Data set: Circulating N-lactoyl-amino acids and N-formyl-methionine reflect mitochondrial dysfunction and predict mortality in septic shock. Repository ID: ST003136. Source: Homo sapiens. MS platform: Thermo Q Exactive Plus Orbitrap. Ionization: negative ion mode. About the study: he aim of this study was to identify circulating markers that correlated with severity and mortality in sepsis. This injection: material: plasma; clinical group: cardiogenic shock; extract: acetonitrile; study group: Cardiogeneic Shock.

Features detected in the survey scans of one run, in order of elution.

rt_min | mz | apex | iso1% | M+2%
5.26 | 319.067 | 1.0e6 | - | -
5.26 | 267.110 | 7.2e5 | - | -
5.26 | 701.323 | 6.0e5 | - | -
5.26 | 271.006 | 5.4e5 | - | -
5.26 | 353.105 | 4.9e5 | - | -
5.26 | 278.070 | 4.0e5 | - | -
5.26 | 159.041 | 3.8e5 | - | -
5.26 | 168.981 | 3.4e5 | - | -
5.26 | 158.082 | 2.0e5 | - | -
5.26 | 316.115 | 2.0e5 | - | -
5.26 | 93.010 | 2.0e5 | - | -
5.26 | 126.020 | 1.9e5 | - | -
5.26 | 403.135 | 1.9e5 | - | -
5.26 | 141.019 | 1.4e5 | - | -
5.26 | 88.988 | 1.3e5 | - | -
5.26 | 175.061 | 7.7e4 | - | -
5.26 | 92.025 | 7.7e4 | - | -
5.28 | 124.015 | 1.0e6 | - | -
5.28 | 278.124 | 8.7e5 | - | -
5.28 | 96.021 | 7.0e5 | - | -
5.28 | 195.051 | 6.7e5 | - | -
5.28 | 200.986 | 4.6e5 | - | -
5.28 | 286.025 | 4.3e5 | - | -
5.28 | 183.029 | 4.1e5 | - | -
5.28 | 182.997 | 4.0e5 | - | -
5.28 | 96.960 | 3.5e5 | - | -
5.28 | 172.025 | 3.0e5 | - | -
5.28 | 181.001 | 2.3e5 | - | -
5.28 | 180.030 | 2.3e5 | - | -
5.28 | 199.969 | 2.0e5 | - | -
5.28 | 91.031 | 1.3e5 | - | -
5.30 | 657.298 | 8.9e5 | 27 | -
5.30 | 266.946 | 7.5e5 | - | -
5.30 | 187.098 | 5.9e5 | - | -
5.30 | 241.012 | 5.3e5 | - | -
5.30 | 278.981 | 4.4e5 | - | -
5.30 | 137.035 | 3.8e5 | - | -
5.30 | 225.088 | 2.5e5 | - | -
5.30 | 341.092 | 2.3e5 | - | -
5.30 | 83.764 | 2.1e5 | - | -
5.30 | 622.323 | 1.7e5 | - | -
5.30 | 81.009 | 1.2e5 | - | -
5.30 | 112.999 | 1.1e5 | - | -
5.30 | 156.005 | 7.3e4 | - | -
5.32 | 101.061 | 9.5e5 | - | -
5.32 | 547.042 | 6.8e5 | - | -
5.32 | 211.028 | 6.0e5 | - | -
5.32 | 167.094 | 4.5e5 | - | -
5.32 | 377.095 | 2.8e5 | - | -
5.32 | 285.002 | 1.4e5 | - | -
5.32 | 134.895 | 1.4e5 | - | -
5.32 | 345.104 | 9.3e4 | - | -
5.32 | 143.107 | 8.7e4 | - | -
5.32 | 123.902 | 8.1e4 | - | -
5.32 | 138.020 | 7.2e4 | - | -
5.34 | 322.083 | 5.7e5 | - | -
5.34 | 189.003 | 4.9e5 | - | -
5.34 | 171.041 | 4.9e5 | - | -
5.34 | 147.030 | 4.3e5 | - | -
5.34 | 415.184 | 3.2e5 | - | -
5.34 | 279.053 | 3.1e5 | - | -
5.34 | 324.093 | 2.5e5 | - | -
5.34 | 265.093 | 2.5e5 | - | -
5.34 | 293.114 | 2.3e5 | - | -
5.34 | 193.035 | 2.3e5 | - | -
5.34 | 397.116 | 2.0e5 | - | -
5.34 | 208.046 | 1.9e5 | - | -
5.34 | 563.015 | 1.5e5 | - | -
5.34 | 224.980 | 1.4e5 | - | -
5.34 | 206.067 | 1.2e5 | - | -
5.34 | 266.070 | 1.1e5 | - | -
5.34 | 132.020 | 8.3e4 | - | -
5.34 | 106.041 | 7.3e4 | - | -
5.34 | 223.057 | 6.0e4 | - | -
5.36 | 160.062 | 8.9e5 | - | -
5.36 | 137.034 | 7.2e5 | - | -
5.36 | 337.095 | 5.8e5 | - | -
5.36 | 373.006 | 5.8e5 | - | -
5.36 | 321.113 | 4.1e5 | - | -
5.36 | 242.052 | 4.1e5 | - | -
5.36 | 157.062 | 3.8e5 | - | -
5.36 | 88.041 | 3.3e5 | - | -
5.38 | 394.135 | 5.3e5 | - | -
5.38 | 569.245 | 3.7e5 | - | -
5.38 | 359.120 | 3.1e5 | - | -
5.38 | 372.130 | 2.8e5 | - | -
5.38 | 264.998 | 2.0e5 | - | -
5.38 | 134.047 | 4.6e4 | - | -
5.40 | 102.056 | 9.6e5 | - | -
5.40 | 85.005 | 5.4e5 | - | -
5.40 | 146.082 | 2.6e5 | - | -
5.40 | 236.861 | 2.0e5 | - | -
5.40 | 141.067 | 2.0e5 | - | -
5.40 | 247.023 | 1.9e5 | - | -
5.40 | 302.954 | 8.7e4 | - | -
5.42 | 181.072 | 6.6e5 | - | -
5.42 | 435.031 | 1.7e5 | - | -
5.42 | 278.929 | 5.6e4 | - | -
5.44 | 337.054 | 9.7e5 | - | -
5.44 | 97.977 | 4.8e5 | - | -
5.44 | 200.033 | 4.2e5 | - | -
5.44 | 343.074 | 3.9e5 | - | -
5.44 | 191.056 | 3.5e5 | - | -
5.44 | 277.033 | 3.1e5 | - | -
5.44 | 233.007 | 2.4e5 | - | -
5.44 | 168.991 | 2.0e5 | - | -
5.44 | 217.012 | 1.5e5 | - | -
5.44 | 214.049 | 1.1e5 | - | -
5.44 | 118.051 | 9.2e4 | - | -
5.44 | 172.001 | 8.8e4 | - | -
5.44 | 283.053 | 8.6e4 | - | -
5.44 | 441.051 | 7.3e4 | - | -
5.44 | 215.015 | 7.0e4 | - | -
5.46 | 157.056 | 7.0e5 | - | -
5.46 | 156.967 | 5.0e5 | - | -
5.46 | 157.003 | 4.0e5 | - | -
5.46 | 187.001 | 3.4e5 | - | -
5.46 | 190.011 | 3.0e5 | - | -
5.46 | 230.043 | 1.1e5 | - | -
5.46 | 338.969 | 1.1e5 | - | -
5.46 | 258.964 | 9.6e4 | - | -
5.46 | 156.012 | 8.3e4 | - | -
5.46 | 396.876 | 4.1e4 | - | -
5.48 | 686.811 | 9.3e5 | 17 | 50
5.48 | 108.013 | 8.1e5 | - | -
5.48 | 588.834 | 8.1e5 | 14 | 43
5.48 | 336.971 | 6.5e5 | - | -
5.48 | 550.878 | 5.9e5 | 12 | 39
5.48 | 454.919 | 5.2e5 | - | -
5.48 | 784.788 | 5.2e5 | 31 | 60
5.48 | 238.994 | 5.0e5 | - | -
5.48 | 434.948 | 4.0e5 | - | -
5.48 | 256.947 | 3.7e5 | - | -
5.48 | 354.925 | 3.6e5 | - | -
5.48 | 132.946 | 3.6e5 | - | -
5.48 | 648.853 | 3.3e5 | - | -
5.48 | 394.878 | 3.2e5 | - | -
5.48 | 436.906 | 2.9e5 | - | -
5.48 | 492.855 | 2.5e5 | - | -
5.48 | 143.970 | 2.4e5 | - | -
5.48 | 214.955 | 2.1e5 | - | -
5.48 | 158.982 | 2.1e5 | - | -
5.48 | 842.829 | 2.0e5 | - | -
5.48 | 532.926 | 1.7e5 | - | -
5.48 | 240.952 | 1.7e5 | - | -
5.48 | 884.762 | 1.4e5 | - | -
5.48 | 534.884 | 1.4e5 | - | -
5.48 | 650.876 | 1.3e5 | - | -
5.48 | 391.896 | 1.2e5 | - | -
5.48 | 436.946 | 1.2e5 | - | -
5.48 | 844.828 | 1.1e5 | - | -
5.48 | 412.908 | 1.0e5 | - | -
5.48 | 510.885 | 1.0e5 | - | -
5.48 | 644.800 | 9.3e4 | - | -
5.48 | 340.927 | 8.9e4 | - | -
5.48 | 158.070 | 7.8e4 | - | -
5.48 | 100.041 | 7.5e4 | - | -
5.48 | 99.976 | 6.2e4 | - | -
5.48 | 129.092 | 5.5e4 | - | -
5.50 | 452.902 | 7.4e5 | 13 | 36
5.50 | 744.853 | 6.9e5 | 18 | 46
5.50 | 490.857 | 6.6e5 | - | -
5.50 | 356.940 | 5.6e5 | - | -
5.50 | 433.906 | 5.5e5 | 10 | 29
5.50 | 338.929 | 4.7e5 | - | -
5.50 | 237.953 | 4.0e5 | - | -
5.50 | 604.866 | 3.6e5 | 19 | 45
5.50 | 90.046 | 3.4e5 | - | -
5.50 | 552.896 | 3.3e5 | - | -
5.50 | 160.993 | 2.9e5 | - | -
5.50 | 531.883 | 2.8e5 | - | -
5.50 | 882.765 | 2.6e5 | - | -
5.50 | 650.852 | 2.5e5 | - | -
5.50 | 160.968 | 2.3e5 | - | -
5.50 | 290.088 | 2.2e5 | - | -
5.50 | 122.960 | 1.9e5 | - | -
5.50 | 134.944 | 1.3e5 | - | -
5.50 | 629.860 | 1.1e5 | - | -
5.50 | 141.955 | 9.4e4 | - | -
5.50 | 356.923 | 9.1e4 | - | -
5.50 | 296.919 | 9.0e4 | - | -
5.50 | 88.238 | 8.8e4 | - | -
5.50 | 690.810 | 8.7e4 | - | -
5.50 | 438.905 | 7.4e4 | - | -
5.50 | 239.951 | 7.2e4 | - | -
5.50 | 258.945 | 5.3e4 | - | -
5.52 | 228.028 | 7.7e5 | - | -
5.52 | 97.977 | 5.2e5 | - | -
5.52 | 187.109 | 3.7e5 | - | -
5.52 | 238.026 | 2.8e5 | - | -
5.52 | 285.086 | 1.6e5 | - | -
5.52 | 144.067 | 1.5e5 | - | -
5.52 | 201.017 | 1.4e5 | - | -
5.52 | 293.919 | 1.3e5 | - | -
5.52 | 394.895 | 6.7e4 | - | -
5.52 | 533.882 | 6.2e4 | - | -
5.52 | 592.832 | 6.1e4 | - | -
5.52 | 115.984 | 5.9e4 | - | -
5.53 | 156.982 | 1.0e6 | - | -
5.53 | 342.971 | 9.5e5 | - | -
